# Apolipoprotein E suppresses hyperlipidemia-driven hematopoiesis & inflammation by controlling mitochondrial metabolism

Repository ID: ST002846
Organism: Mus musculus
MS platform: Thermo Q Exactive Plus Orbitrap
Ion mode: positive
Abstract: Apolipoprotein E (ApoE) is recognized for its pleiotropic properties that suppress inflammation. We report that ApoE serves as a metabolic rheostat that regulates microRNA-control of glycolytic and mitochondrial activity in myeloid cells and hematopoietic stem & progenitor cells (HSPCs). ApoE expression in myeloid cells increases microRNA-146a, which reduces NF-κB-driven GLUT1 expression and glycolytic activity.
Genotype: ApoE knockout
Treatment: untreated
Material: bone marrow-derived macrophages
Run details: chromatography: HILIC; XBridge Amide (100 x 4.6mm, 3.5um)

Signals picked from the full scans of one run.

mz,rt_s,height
393.320,187,2.2e5
302.269,187,2.2e5
348.274,187,2.2e5
316.284,187,1.9e5
318.264,187,1.7e5
265.216,187,1.5e5
352.233,187,1.4e5
540.447,188,9.1e5
382.316,188,8.2e5
227.164,188,8.0e5
253.216,188,7.5e5
584.473,188,7.1e5
445.293,188,7.0e5
605.402,188,6.9e5
473.345,188,6.9e5
352.306,188,6.9e5
487.360,188,6.8e5
329.209,188,6.5e5
294.155,188,6.4e5
277.128,188,5.9e5
649.427,188,5.2e5
271.227,188,4.9e5
315.084,188,4.9e5
599.390,188,4.4e5
313.236,188,4.4e5
352.160,188,4.4e5
295.154,188,4.3e5
283.190,188,3.9e5
302.196,188,3.8e5
343.224,188,3.7e5
321.146,188,3.7e5
277.143,188,3.7e5
488.360,188,3.6e5
223.169,188,3.5e5
299.221,188,3.4e5
403.245,188,3.2e5
333.110,188,3.2e5
288.253,188,3.1e5
360.238,188,3.0e5
270.243,188,2.8e5
285.243,188,2.8e5
270.207,188,2.4e5
281.211,188,2.3e5
185.154,188,2.3e5
325.235,188,2.2e5
337.235,188,2.1e5
357.262,188,2.0e5
337.142,188,1.7e5
234.185,188,1.6e5
143.107,188,1.5e5
219.174,188,1.5e5
286.201,190,8.5e5
437.193,190,7.7e5
294.264,190,7.1e5
338.254,190,5.9e5
628.499,190,5.6e5
308.243,190,4.8e5
396.332,190,4.6e5
191.179,190,3.9e5
353.209,190,3.9e5
517.371,190,3.8e5
693.453,190,3.7e5
239.201,190,3.6e5
357.300,190,3.1e5
257.211,190,2.9e5
343.210,190,2.8e5
575.413,190,2.7e5
359.183,190,2.6e5
135.117,190,2.5e5
315.192,190,2.5e5
417.261,190,2.4e5
307.131,190,2.4e5
297.205,190,2.4e5
350.290,190,1.6e5
153.127,190,1.4e5
285.094,192,9.1e5
272.186,192,9.0e5
280.248,192,7.9e5
277.201,192,7.5e5
230.175,192,6.7e5
289.237,192,6.6e5
299.183,192,6.5e5
213.149,192,6.4e5
171.138,192,6.3e5
679.437,192,5.8e5
440.358,192,5.8e5
376.306,192,5.7e5
323.162,192,5.5e5
303.253,192,4.8e5
420.332,192,4.7e5
672.525,192,4.4e5
255.159,192,4.4e5
308.207,192,4.3e5
327.193,192,4.3e5
461.288,192,3.5e5
287.162,192,3.4e5
274.084,192,3.4e5
561.397,192,3.2e5
716.550,192,3.0e5
737.478,192,3.0e5
293.115,192,2.9e5
284.149,192,2.8e5
332.243,192,2.8e5
532.386,192,2.8e5
318.227,192,2.7e5
301.177,192,2.7e5
256.227,192,2.6e5
313.200,192,2.6e5
315.253,192,2.3e5
445.313,192,2.2e5
306.228,192,2.0e5
289.201,192,1.6e5
260.222,192,1.5e5
355.246,192,1.3e5
811.307,193,9.7e5
644.493,193,9.1e5
665.423,193,8.7e5
658.510,193,7.6e5
267.123,193,7.3e5
309.146,193,7.2e5
280.212,193,6.9e5
305.269,193,6.8e5
688.519,193,6.7e5
292.248,193,6.6e5
279.100,193,6.0e5
345.131,193,6.0e5
709.448,193,5.8e5
390.204,193,5.3e5
702.535,193,5.2e5
484.384,193,5.0e5
528.411,193,4.9e5
267.195,193,4.9e5
373.220,193,4.8e5
384.772,193,4.7e5
450.202,193,4.2e5
505.314,193,4.2e5
723.464,193,4.2e5
373.177,193,3.9e5
262.144,193,3.8e5
746.561,193,3.6e5
195.138,193,3.6e5
225.185,193,3.5e5
329.157,193,3.4e5
263.126,193,3.4e5
344.243,193,3.4e5
304.212,193,3.2e5
121.065,193,3.1e5
275.222,193,3.1e5
293.173,193,3.0e5
327.251,193,2.9e5
263.185,193,2.9e5
767.489,193,2.8e5
572.436,193,2.8e5
239.128,193,2.7e5
216.160,193,2.7e5
299.196,193,2.6e5
301.141,193,2.6e5
307.188,193,2.4e5
304.248,193,2.3e5
318.191,193,2.2e5
343.188,193,2.2e5
434.275,193,2.1e5
243.196,193,2.1e5
362.254,193,2.0e5
237.149,193,1.9e5
313.177,193,1.9e5
336.238,193,1.8e5
367.210,193,1.8e5
283.118,193,1.8e5
374.253,193,1.7e5
450.269,193,1.6e5
418.279,193,1.4e5
291.253,195,7.1e5
227.128,195,6.1e5
296.243,195,5.7e5
732.545,195,4.6e5
253.180,195,3.7e5
753.473,195,3.4e5
244.227,195,3.3e5
265.084,195,3.3e5
334.259,195,3.2e5
320.243,195,3.2e5
287.258,195,3.0e5
290.196,195,2.8e5
797.500,195,2.5e5
273.243,195,2.4e5
290.233,195,2.3e5
369.168,195,2.3e5
301.237,195,2.2e5
355.188,195,2.0e5
353.231,195,1.8e5
385.162,195,1.7e5
256.155,195,1.7e5
369.226,195,1.5e5
304.175,195,1.5e5
230.139,196,7.6e5
268.139,196,5.7e5
269.175,196,4.4e5
250.178,196,3.3e5
211.169,196,3.2e5
257.175,196,2.9e5
278.233,196,2.9e5
101.060,196,2.8e5
252.217,196,2.6e5
279.093,196,2.4e5
340.269,196,2.3e5
266.152,196,2.3e5
198.053,196,2.3e5
216.138,196,2.2e5
229.180,196,2.1e5
346.222,196,2.1e5
199.133,196,1.9e5
438.270,196,1.8e5
311.126,196,1.8e5
232.191,196,1.8e5
459.199,196,1.8e5
443.225,196,1.6e5
205.143,196,1.6e5
121.101,196,1.6e5
261.206,196,1.6e5
169.086,196,1.5e5
320.207,198,8.1e5
218.154,198,7.7e5
277.237,198,6.8e5
279.217,198,6.8e5
540.426,198,4.5e5
274.201,198,4.4e5
328.175,198,4.4e5
260.186,198,4.2e5
312.165,198,4.0e5
341.136,198,3.7e5
278.196,198,3.5e5
213.112,198,3.4e5
251.164,198,3.3e5
349.105,198,2.9e5
239.164,198,2.8e5
276.181,198,2.6e5
301.199,198,2.6e5
262.165,198,2.5e5
332.206,198,2.4e5
261.170,198,2.3e5
295.131,198,2.2e5
327.215,198,2.1e5
325.162,198,2.0e5
256.191,198,2.0e5
322.222,198,1.9e5
251.068,198,1.8e5
341.172,198,1.8e5
259.227,198,1.7e5
276.217,198,1.7e5
167.107,198,1.5e5
422.275,198,1.4e5
267.159,198,1.4e5
283.094,198,1.4e5
125.096,198,1.3e5
129.091,198,1.3e5
406.243,198,1.2e5
323.125,198,1.2e5
355.210,198,1.1e5
296.207,200,7.3e5
324.238,200,6.4e5
282.228,200,6.1e5
216.123,200,5.0e5
287.222,200,5.0e5
329.194,200,4.6e5
273.110,200,4.4e5
243.159,200,4.0e5
317.136,200,3.7e5
207.174,200,3.6e5
197.154,200,3.6e5
279.180,200,3.5e5
252.136,200,3.5e5
309.205,200,3.4e5
225.148,200,3.0e5
345.167,200,2.9e5
257.136,200,2.9e5
301.162,200,2.8e5
334.222,200,2.8e5
378.249,200,2.5e5
273.206,200,2.5e5
264.181,200,2.4e5
285.169,200,2.4e5
236.162,200,2.3e5
281.115,200,2.3e5
293.138,200,2.2e5
215.164,200,2.1e5
139.112,200,2.0e5
325.198,200,2.0e5
333.131,200,1.9e5
137.096,200,1.9e5
443.205,200,1.9e5
299.125,200,1.8e5
383.204,200,1.7e5
313.141,200,1.7e5
272.149,200,1.6e5
207.138,200,1.5e5
171.102,200,1.5e5
283.152,200,1.5e5
327.157,200,1.5e5
153.091,200,1.4e5
227.201,200,1.4e5
179.143,200,1.4e5
185.117,200,1.3e5
275.185,200,1.1e5
259.115,202,9.3e5
288.180,202,6.4e5
371.198,202,5.3e5
204.138,202,5.3e5
263.222,202,5.3e5
265.201,202,5.0e5
441.131,202,3.4e5
287.184,202,3.0e5
303.157,202,2.9e5
246.170,202,2.7e5
253.120,202,2.5e5
359.164,202,2.4e5
399.178,202,2.4e5
325.177,202,2.3e5
309.110,202,2.1e5
237.133,202,2.0e5
292.212,202,2.0e5
245.211,202,1.9e5
267.099,202,1.7e5
441.246,202,1.6e5
285.110,202,1.6e5
355.152,202,1.6e5
297.167,202,1.4e5
230.212,202,1.4e5
485.272,202,1.2e5
311.162,202,1.2e5
151.112,202,1.1e5
353.194,202,1.1e5
473.214,202,1.0e5
389.251,203,7.1e5
200.165,203,6.8e5
244.191,203,6.7e5
212.165,203,6.7e5
384.295,203,6.2e5
208.170,203,4.5e5
274.165,203,3.2e5
115.075,203,2.8e5
238.165,203,2.3e5
238.121,203,1.9e5
262.202,203,1.7e5
457.220,203,1.6e5
319.248,203,1.4e5
221.139,203,1.4e5
300.228,203,1.3e5
237.979,203,8.9e4
229.141,205,7.2e5
231.159,205,5.4e5
345.188,205,4.6e5
340.233,205,4.5e5
444.295,205,3.4e5
361.162,205,3.4e5
211.133,205,2.5e5
401.158,205,2.2e5
259.191,205,2.1e5
202.144,205,2.1e5
295.190,205,1.9e5
97.065,205,1.9e5
306.191,205,1.8e5
151.096,205,1.7e5
345.225,205,1.7e5
295.094,205,1.6e5
260.149,205,1.5e5
327.120,205,1.4e5
339.156,205,1.3e5
269.136,205,1.3e5
419.275,205,1.2e5
104.071,205,1.2e5
374.289,205,1.0e5
123.080,207,6.0e5
345.131,207,5.2e5
419.170,207,3.5e5
281.207,207,3.1e5
155.107,207,2.8e5
323.206,207,2.8e5
112.896,207,2.7e5
182.058,207,2.7e5
103.075,207,2.5e5
181.122,207,2.4e5
359.147,207,1.9e5
373.295,207,1.6e5
429.246,207,1.6e5
338.217,207,1.5e5
197.117,207,1.4e5
222.005,207,1.4e5
343.173,207,1.4e5
336.201,207,1.3e5
241.050,207,1.3e5
305.232,207,1.3e5
232.154,207,1.1e5
413.193,207,9.3e4
200.023,207,8.2e4
90.055,208,8.9e5
240.168,208,7.9e5
305.136,208,7.7e5
240.193,208,6.7e5
265.165,208,6.0e5
